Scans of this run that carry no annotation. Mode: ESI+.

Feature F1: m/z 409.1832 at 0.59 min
162.095;1
163.075;1
171.140;1
179.207;1
275.116;1
339.220;2
349.184;6
350.189;1
370.180;1
380.445;1
405.994;1
407.122;1
407.188;45
409.183;100

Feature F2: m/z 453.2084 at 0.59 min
80.048;1
81.032;1
103.037;1
111.078;1
114.054;1
146.081;1
153.973;1
167.162;1
170.041;1
187.057;1
204.009;1
208.041;1
221.071;1
225.070;1
233.904;1
249.104;1
261.048;1
275.024;1
280.986;1
317.199;1
327.173;1
362.966;1
364.018;1
393.209;3
394.219;1
450.356;1
451.213;29
453.208;100

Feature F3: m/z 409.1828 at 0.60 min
84.081;1
105.969;1
127.060;2
158.896;1
163.006;1
163.031;1
172.142;1
177.078;1
198.114;1
228.861;1
231.000;1
278.068;1
290.141;1
305.148;1
317.173;1
321.218;1
327.103;1
331.081;1
349.187;5
359.822;1
379.030;1
405.875;1
407.099;2
407.188;40
409.183;100

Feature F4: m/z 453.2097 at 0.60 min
112.923;1
154.099;1
170.022;1
171.049;1
178.009;1
196.106;1
218.054;1
237.018;1
251.075;1
268.790;1
278.983;1
282.872;1
283.120;1
301.005;1
316.100;1
327.961;1
328.206;1
331.199;1
336.967;1
338.217;1
353.168;1
378.832;1
393.207;6
394.219;2
399.190;1
451.130;1
451.215;24
453.208;100

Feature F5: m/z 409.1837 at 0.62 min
163.130;1
190.047;1
263.090;1
305.157;1
339.216;1
349.184;7
357.229;2
407.059;1
407.097;1
407.188;48
409.184;100

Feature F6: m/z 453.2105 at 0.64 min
129.051;1
142.937;1
156.069;1
170.995;1
187.979;1
210.080;1
231.168;1
240.945;1
274.113;1
283.277;1
293.111;1
294.137;1
335.209;1
337.094;1
353.942;1
372.112;1
393.209;4
394.209;1
394.251;1
407.035;1
407.201;1
409.160;1
437.159;1
451.014;1
451.129;1
451.218;21
451.276;1
453.210;100

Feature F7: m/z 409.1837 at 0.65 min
120.077;2
127.035;1
129.033;1
129.051;1
187.057;1
231.059;1
277.093;1
310.050;1
317.116;1
329.156;1
339.220;3
347.953;1
349.180;4
350.094;2
350.191;2
357.196;1
357.241;1
358.240;1
359.252;1
390.091;1
407.097;3
407.187;48
409.183;100

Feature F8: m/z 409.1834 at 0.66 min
113.133;1
121.967;1
135.019;1
155.016;1
159.109;1
185.007;1
207.052;1
249.020;1
263.012;2
275.157;1
281.186;2
297.924;1
319.148;2
339.230;3
341.239;1
349.183;8
357.222;1
359.242;1
362.211;1
365.152;2
387.238;1
393.211;1
406.826;1
407.099;1
407.187;47
407.288;1
407.325;2
409.183;100

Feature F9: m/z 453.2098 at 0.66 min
119.085;1
126.055;1
129.996;1
130.045;1
131.085;1
132.042;1
149.011;1
155.015;1
156.020;1
161.127;1
172.148;1
187.093;1
187.941;1
244.107;1
262.013;1
276.943;1
305.159;1
331.177;1
331.211;1
359.244;1
370.113;1
388.909;1
393.207;4
393.295;1
394.215;1
451.128;1
451.213;23
453.209;100

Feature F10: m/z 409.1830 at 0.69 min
139.006;1
156.131;2
168.022;1
168.062;1
171.137;1
181.047;1
221.113;1
230.044;1
231.009;1
276.109;1
279.134;1
311.142;1
323.026;2
339.225;1
340.222;1
349.183;5
357.181;1
357.231;3
359.033;1
362.056;1
363.166;1
389.113;2
399.012;1
407.115;2
407.187;51
409.183;100

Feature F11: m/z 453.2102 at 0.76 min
125.069;1
131.149;1
135.078;1
163.009;1
163.027;1
186.101;1
192.815;1
218.026;1
223.982;1
224.054;1
237.298;1
261.059;2
276.108;1
279.189;1
335.068;1
341.114;2
347.177;1
359.244;1
387.849;1
391.200;1
393.212;6
407.193;1
438.137;1
450.212;1
451.032;1
451.118;4
451.214;38
453.209;100

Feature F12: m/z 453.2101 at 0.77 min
84.958;2
87.043;1
97.027;1
118.977;1
133.094;1
153.058;1
159.086;1
168.107;1
176.868;1
182.094;1
209.012;1
257.031;1
278.100;1
286.025;1
319.141;2
321.256;1
337.055;1
337.984;1
339.324;1
393.209;8
412.245;2
413.223;1
422.833;1
435.194;1
450.274;2
451.113;3
451.214;43
453.209;100

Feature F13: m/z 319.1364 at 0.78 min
80.052;7
86.091;5
89.058;8
110.973;6
124.119;3
144.064;4
145.987;4
146.093;4
150.964;4
157.095;3
167.121;4
168.926;5
179.044;4
187.084;4
194.234;4
200.091;3
225.966;3
227.965;4
255.018;4
257.054;3
261.133;7
278.960;4
281.101;3
286.011;3
297.885;6
300.158;3
317.112;7
319.135;100

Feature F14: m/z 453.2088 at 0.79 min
89.058;3
115.086;2
149.135;2
153.028;1
157.015;1
165.076;2
177.066;2
179.052;1
182.002;1
231.136;2
253.067;2
276.097;2
305.009;2
313.812;2
322.150;2
344.961;1
345.705;2
392.147;2
393.201;4
410.151;2
412.371;2
431.034;2
444.325;2
448.496;1
451.082;1
451.144;3
451.213;40
453.212;100

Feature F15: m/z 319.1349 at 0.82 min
86.093;5
89.060;4
101.059;5
116.071;5
118.059;5
136.986;4
150.052;4
177.111;4
183.141;4
205.041;4
239.136;4
240.083;4
241.103;5
246.121;4
248.729;4
254.008;4
255.128;4
255.215;5
258.999;4
260.078;4
261.125;4
274.162;6
275.009;6
278.007;6
296.881;5
317.107;4
317.158;6
319.138;100

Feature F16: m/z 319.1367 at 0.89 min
123.070;4
125.022;4
133.087;5
139.009;5
147.048;4
149.983;6
152.926;6
159.090;4
160.109;5
189.162;4
203.093;4
205.926;4
207.051;6
213.021;5
232.086;4
241.136;4
245.039;6
257.001;5
261.134;12
268.048;5
277.213;7
283.248;6
295.926;5
302.920;4
303.138;4
317.135;4
317.253;5
319.136;100

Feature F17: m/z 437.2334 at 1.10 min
121.028;5
127.991;4
155.115;5
175.026;3
177.166;6
178.170;5
199.179;6
201.032;3
226.897;4
231.129;5
232.915;4
235.049;7
254.087;6
283.954;5
285.031;4
303.079;5
318.876;5
322.880;4
325.221;3
327.103;5
339.216;4
348.836;5
353.178;3
355.189;4
367.877;5
412.873;3
420.140;3
437.237;100

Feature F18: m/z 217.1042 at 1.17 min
81.033;14
112.108;9
116.003;10
170.915;6
185.059;12
187.092;11
192.123;13
217.105;100

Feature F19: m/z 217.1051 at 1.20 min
119.002;13
137.026;12
171.941;12
179.009;9
192.082;4
203.052;11
217.105;100

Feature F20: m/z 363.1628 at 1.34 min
98.974;15
107.082;10
119.057;13
134.998;12
137.133;11
148.061;12
155.115;11
171.130;10
185.052;10
188.057;11
194.976;11
225.133;16
241.072;12
244.019;12
248.247;22
254.913;14
255.917;10
305.161;12
306.162;10
326.215;12
334.943;12
336.864;10
337.206;24
342.903;16
343.005;12
357.083;11
357.229;15
363.164;100

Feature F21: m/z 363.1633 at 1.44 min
97.101;7
119.014;9
149.020;11
150.990;10
170.060;8
175.027;10
179.040;9
223.086;10
225.127;11
244.720;9
250.047;9
261.027;12
280.050;10
281.898;8
318.864;12
319.145;8
325.218;9
337.206;11
339.220;27
341.239;8
342.225;10
343.062;10
344.176;10
344.224;8
349.369;7
355.211;8
361.141;7
363.163;100

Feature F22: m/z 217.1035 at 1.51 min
95.083;7
144.079;13
156.074;8
175.069;8
176.927;7
178.974;7
188.954;5
194.945;8
198.143;9
204.985;6
206.070;4
217.106;100

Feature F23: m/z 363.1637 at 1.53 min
86.034;8
114.948;6
138.980;9
151.148;7
157.111;8
158.091;10
161.025;7
164.980;11
173.998;6
186.111;8
195.031;8
210.989;8
221.082;7
234.018;7
252.016;7
255.020;7
265.181;7
266.284;9
289.126;6
295.259;10
310.857;7
333.114;8
333.217;7
344.073;10
345.084;10
351.040;10
361.209;6
363.160;100

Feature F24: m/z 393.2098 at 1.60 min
106.977;2
129.058;2
135.120;2
149.025;3
151.022;2
156.995;2
167.029;3
189.050;2
198.947;2
208.804;2
219.039;2
225.207;2
227.002;2
229.011;2
234.956;2
239.142;2
256.976;2
277.090;2
299.073;2
336.936;2
345.194;2
348.378;2
361.217;2
365.170;2
381.033;2
391.104;2
391.262;2
393.208;100

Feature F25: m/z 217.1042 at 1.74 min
144.080;22
161.063;9
174.172;12
176.122;7
189.972;9
190.121;10
195.908;12
200.122;6
207.048;10
217.103;100

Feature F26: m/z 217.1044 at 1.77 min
84.078;7
85.098;7
139.986;5
144.082;8
147.008;4
151.938;8
174.943;12
217.103;100

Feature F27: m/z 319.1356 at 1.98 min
81.069;3
95.081;4
124.951;4
160.041;2
164.070;3
171.140;3
180.102;2
184.980;3
185.068;3
203.051;3
211.905;3
215.007;3
215.199;3
217.040;4
219.050;3
222.036;3
227.994;4
231.052;6
259.122;3
261.130;8
270.985;3
277.140;3
297.150;3
302.258;3
303.136;3
313.200;3
317.157;4
319.135;100

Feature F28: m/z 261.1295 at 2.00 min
127.111;10
174.956;7
174.998;8
229.142;5
243.131;5
244.201;9
261.131;100

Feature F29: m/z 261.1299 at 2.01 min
84.962;11
111.116;9
129.048;12
154.013;13
159.108;9
165.046;14
166.802;6
167.130;4
167.199;4
182.928;9
188.071;9
200.105;6
209.014;7
219.002;12
221.191;9
252.903;9
261.129;100

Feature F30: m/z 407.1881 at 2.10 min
93.068;5
111.117;6
145.015;6
207.218;5
210.074;4
233.076;5
254.965;6
259.029;6
290.984;5
291.114;4
299.192;7
304.104;4
321.212;4
337.171;4
337.213;18
339.224;19
340.237;9
346.211;4
349.182;10
349.302;5
350.221;6
357.227;13
371.818;8
372.764;5
377.069;5
405.183;4
405.248;4
407.189;100

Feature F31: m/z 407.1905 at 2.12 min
133.102;12
134.990;7
158.082;7
172.077;8
174.989;6
179.013;7
183.028;7
199.067;7
202.028;10
202.109;8
205.055;7
217.139;10
230.906;7
232.101;10
246.091;7
277.120;6
278.989;7
304.956;7
321.213;7
337.210;7
339.220;15
342.225;8
349.191;13
355.042;7
357.239;11
388.045;6
390.165;7
407.188;100

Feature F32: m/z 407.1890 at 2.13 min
95.082;5
115.073;5
143.999;6
154.938;5
155.023;6
172.141;5
187.028;8
196.933;5
207.063;9
220.107;5
227.196;6
239.137;4
246.898;7
247.013;7
251.107;6
255.054;5
264.995;5
265.092;5
319.102;5
339.223;15
349.186;25
357.219;6
357.263;6
357.422;4
359.246;9
392.148;6
405.202;5
407.188;100

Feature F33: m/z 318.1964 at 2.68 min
80.054;23
87.042;5
89.059;100
90.062;4
102.067;28
107.069;3
111.072;4
124.081;21
131.070;2
133.085;60
134.089;3
146.094;6
155.099;7
177.112;22
221.139;3

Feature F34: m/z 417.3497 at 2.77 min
80.075;3
87.067;11
89.082;100
90.085;8
102.095;7
107.097;5
111.104;3
124.110;2
131.104;5
133.120;92
134.125;8
144.114;22
146.132;3
155.141;6
164.147;3
166.133;16
167.133;2
168.151;3
175.144;3
177.158;42
188.150;6
221.196;6
222.200;3
239.213;2
283.248;5
415.368;3

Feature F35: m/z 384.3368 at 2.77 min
80.075;13
87.066;14
89.082;100
90.087;5
102.094;17
107.098;2
111.102;4
124.113;19
131.105;4
133.120;86
134.122;4
146.133;5
155.141;10
156.180;4
159.143;2
164.146;5
168.150;2
175.139;4
177.159;22
178.161;2
183.197;22
184.196;2
199.177;2
205.184;10
221.198;4
293.273;2
381.795;3

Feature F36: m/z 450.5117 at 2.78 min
80.096;15
87.089;12
89.106;100
90.110;4
102.120;23
107.126;4
111.131;6
117.151;2
124.145;24
131.139;4
133.155;85
134.159;4
142.165;3
144.153;4
146.169;10
155.181;16
164.191;4
166.175;2
168.195;2
175.188;4
177.205;31
178.206;3
188.203;2
221.254;5
283.327;2
447.468;4
447.972;2

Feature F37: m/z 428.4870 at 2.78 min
80.096;18
87.089;16
89.106;100
90.108;5
102.121;20
107.126;5
111.131;5
124.145;21
131.139;5
133.155;82
134.161;5
142.165;3
144.154;2
146.170;15
155.181;12
164.189;3
166.178;3
168.193;4
175.188;5
177.205;25
178.208;2
199.231;3
221.252;5
425.950;2

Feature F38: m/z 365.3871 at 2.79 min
85.086;2
156.179;72
157.182;7
183.197;100
184.200;14

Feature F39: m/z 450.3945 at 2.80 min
80.075;13
87.066;12
89.082;100
90.085;3
102.094;19
107.098;3
111.101;4
124.113;21
131.104;3
133.120;80
134.124;3
142.128;3
146.132;9
155.140;16
164.147;6
168.151;4
177.159;24
178.162;3
199.177;3
221.195;9
447.855;3

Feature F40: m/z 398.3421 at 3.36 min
89.058;3
98.096;1
126.127;1
133.089;1
141.088;1
143.106;4
145.102;1
150.125;1
157.109;1
171.121;1
184.116;1
184.170;1
185.137;1
206.192;1
215.024;1
235.091;1
253.194;1
269.169;1
277.140;1
290.158;1
337.164;2
364.304;1
378.277;1
382.311;2
396.167;3
396.204;1
396.327;22
398.343;100

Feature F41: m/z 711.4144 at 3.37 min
89.057;6
97.065;4
126.093;3
133.087;3
145.128;2
159.115;3
166.104;3
177.106;3
184.173;3
188.103;2
193.047;3
254.145;3
262.233;3
267.106;3
296.707;3
330.235;2
333.133;3
335.171;3
349.186;4
376.225;2
409.200;4
471.295;4
595.361;3
693.397;2
708.375;5
709.308;7
709.404;12
711.413;100

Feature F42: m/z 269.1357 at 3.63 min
79.055;6
95.083;6
115.040;9
116.963;7
137.124;3
151.110;9
163.148;9
195.077;10
202.963;9
269.136;100

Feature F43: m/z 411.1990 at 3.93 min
79.054;3
82.074;3
89.059;3
95.087;2
103.039;3
121.101;2
149.130;10
171.137;17
189.165;9
207.170;3
247.131;2
289.176;6
290.173;3
291.156;4
293.212;3
307.153;3
349.198;21
350.203;5
351.179;13
352.189;4
409.222;100
411.201;55

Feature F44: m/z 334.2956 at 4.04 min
78.982;2
81.072;3
86.103;3
88.074;5
89.056;3
95.083;2
98.982;3
133.107;2
150.113;2
162.111;11
169.116;3
181.157;2
185.152;5
186.155;3
212.139;2
233.222;2
242.249;20
243.252;3
249.238;2
272.252;2
277.180;2
286.271;12
287.278;4
315.271;3
316.288;3
317.177;3
319.985;4
334.296;100

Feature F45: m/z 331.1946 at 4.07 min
79.054;16
85.103;13
92.059;11
93.066;20
95.086;12
97.012;11
98.980;12
108.086;12
121.099;23
141.129;16
149.133;100
150.110;16
157.066;11
167.146;48
179.005;12
191.149;14
209.154;12
227.060;12
227.200;15
243.201;12
252.230;22
265.246;14
270.179;12
270.203;13
270.242;75
275.134;13
279.226;14
314.263;13

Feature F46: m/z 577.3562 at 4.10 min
89.057;10
93.068;2
95.047;2
98.983;17
109.099;2
119.084;5
131.085;3
133.086;5
143.036;2
143.083;2
145.099;2
166.090;3
199.147;2
199.172;3
201.166;3
209.115;2
213.162;2
227.204;2
257.193;2
269.221;2
275.201;5
295.229;3
317.209;2
321.246;2
519.279;2
574.346;8
575.373;6
577.357;100

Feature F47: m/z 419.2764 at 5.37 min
83.086;1
85.099;3
89.061;2
149.089;1
165.092;2
167.127;2
173.102;1
174.999;2
179.182;3
205.128;2
219.202;2
221.187;2
227.200;37
228.204;4
233.072;2
241.180;2
251.045;1
251.184;2
259.157;2
261.183;1
293.140;2
301.210;1
379.221;1
381.289;3
388.687;1
402.356;1
417.287;3
419.277;100

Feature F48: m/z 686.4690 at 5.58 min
89.058;3
133.085;3
205.107;2
227.200;100
228.204;14
686.468;32

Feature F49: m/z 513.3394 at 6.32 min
95.085;1
99.042;1
109.100;1
121.103;1
127.039;1
133.099;1
149.129;1
171.136;1
200.127;1
255.230;1
283.261;1
333.279;1
369.226;1
382.223;1
438.286;1
511.323;1
513.339;100

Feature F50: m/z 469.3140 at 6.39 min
82.079;1
93.068;1
95.086;1
97.107;1
105.071;1
109.104;1
121.102;2
123.122;1
133.088;1
135.117;1
146.092;1
151.140;1
161.130;1
165.161;1
189.163;1
209.131;1
213.159;1
229.212;1
231.148;1
240.126;1
255.229;1
281.230;1
289.290;2
313.204;1
347.331;1
351.216;2
467.299;2
469.313;100

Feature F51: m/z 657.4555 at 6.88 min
89.058;1
90.062;1
107.085;1
117.090;1
133.088;1
177.114;1
227.203;2
233.173;1
283.263;12
284.267;7
285.268;1
297.279;1
309.279;1
310.282;1
311.290;2
375.197;1
415.355;1
637.475;1
654.425;1
654.506;1
655.439;6
655.507;1
657.455;100

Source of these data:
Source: Homo sapiens
Acquired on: maXis
Study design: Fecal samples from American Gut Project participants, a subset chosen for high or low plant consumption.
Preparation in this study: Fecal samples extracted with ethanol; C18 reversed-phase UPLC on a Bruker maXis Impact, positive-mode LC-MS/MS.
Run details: extract: ethanol; material: feces; method: C18 RP-UPLC, Bruker maXis Impact, positive mode
Dataset: AGP high/low plant consumption subset
Keywords: fecal, human
